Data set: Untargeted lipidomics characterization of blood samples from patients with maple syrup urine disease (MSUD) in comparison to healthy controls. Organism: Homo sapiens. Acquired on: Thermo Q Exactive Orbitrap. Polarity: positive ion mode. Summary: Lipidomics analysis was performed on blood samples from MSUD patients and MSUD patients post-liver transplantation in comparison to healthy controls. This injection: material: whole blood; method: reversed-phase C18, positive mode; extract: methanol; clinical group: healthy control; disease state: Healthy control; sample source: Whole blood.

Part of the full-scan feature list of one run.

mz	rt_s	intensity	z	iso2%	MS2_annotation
385.346	137	9.1e5	-	-
279.159	137	8.9e5	1	-
167.034	137	4.8e5	-	-
818.589	138	2.9e7	1	14
371.315	138	1.5e7	1	4	Di(2-ethylhexyl) adipate, C22H42O4 [M+H]+
388.342	138	3.2e6	1	3	C22H46NO4+
800.542	138	2.4e6	-	-
840.572	138	1.8e6	1	-
876.642	138	1.1e6	1	15
409.271	138	1.1e6	1	-
756.554	138	1.1e6	1	-	PC 34:3, C42H78NO8P [M+H]+
802.556	138	1.0e6	1	-
636.459	138	7.4e5	-	-	PC 25:0, C33H66NO8P [M+H]+
259.190	138	5.9e5	-	-
458.420	138	5.0e5	1	-	C27H56NO4+
393.298	139	1.2e6	1	-
794.530	139	1.1e6	1	-
804.538	139	1.0e6	1	-
806.553	139	4.9e5	1	-
826.556	139	4.8e5	-	-
796.547	140	2.2e6	1	-
776.543	140	9.5e5	1	13
842.589	142	2.5e6	1	-
841.642	142	2.5e6	1	-
844.604	142	2.0e6	1	28
730.501	142	1.2e6	1	-
801.546	142	1.1e6	-	-
830.598	142	9.8e5	1	-
714.506	142	7.1e5	-	-
828.573	142	7.1e5	1	-
1018.525	142	5.6e5	-	-
822.562	142	5.0e5	-	-
772.548	143	3.0e7	1	-
798.563	143	4.9e6	1	-	C42H82NNaO9P+
673.527	143	2.2e6	1	-	SM 32:2;O2, C37H73N2O6P [M+H]+
650.475	143	1.7e6	1	-	C34H69NO8P+
756.516	143	1.6e6	1	-
368.425	143	9.1e5	1	-
782.532	143	6.1e5	1	-	C41H78NNaO9P+
754.501	143	6.0e5	1	-
